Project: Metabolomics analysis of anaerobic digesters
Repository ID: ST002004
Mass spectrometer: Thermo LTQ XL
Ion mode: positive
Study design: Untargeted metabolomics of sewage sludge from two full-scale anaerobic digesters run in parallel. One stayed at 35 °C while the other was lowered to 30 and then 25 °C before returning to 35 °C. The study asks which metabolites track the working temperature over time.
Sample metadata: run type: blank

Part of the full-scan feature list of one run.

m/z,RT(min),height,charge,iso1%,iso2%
377.006,14.74,4.5e4,-,-,-
286.120,14.74,2.0e4,-,-,-
200.009,14.74,1.8e4,-,-,-
164.121,14.74,1.8e4,-,-,-
256.957,14.74,9.4e3,-,-,-
219.012,14.74,9.0e3,-,-,-
181.024,14.74,8.4e3,-,-,-
217.049,14.76,5.4e4,-,-,-
572.941,14.76,2.1e4,-,-,-
208.557,14.76,1.7e4,-,-,-
146.099,14.76,1.3e4,-,-,-
386.483,14.76,1.1e4,-,-,-
372.347,14.76,6.1e3,-,-,-
88.075,14.77,1.2e5,-,-,-
102.033,14.77,2.0e4,-,-,-
286.121,14.77,7.7e3,-,-,-
512.929,14.79,1.3e4,-,-,-
158.001,14.79,1.2e4,-,-,-
414.936,14.79,8.2e3,-,-,-
165.109,14.80,3.2e5,-,-,-
317.989,14.80,3.0e4,-,-,-
356.472,14.80,2.8e4,-,-,-
120.966,14.80,1.3e4,-,-,-
474.974,14.81,3.4e4,-,-,-
158.994,14.81,2.0e4,-,-,-
330.336,14.81,8.8e3,-,-,-
81.520,14.83,3.6e4,-,-,-
277.477,14.83,3.6e4,-,-,-
146.093,14.83,2.6e4,-,-,-
130.058,14.83,7.3e3,-,-,-
83.060,14.83,7.3e3,-,-,-
219.036,14.84,3.2e4,-,-,-
256.973,14.86,1.1e5,1,10,-
354.941,14.86,1.1e5,1,11,-
202.019,14.86,2.6e4,-,-,-
256.948,14.86,2.3e4,-,-,-
200.016,14.86,2.1e4,-,-,-
112.895,14.86,1.3e4,-,-,-
207.159,14.86,1.2e4,-,-,-
192.052,14.86,1.2e4,-,-,-
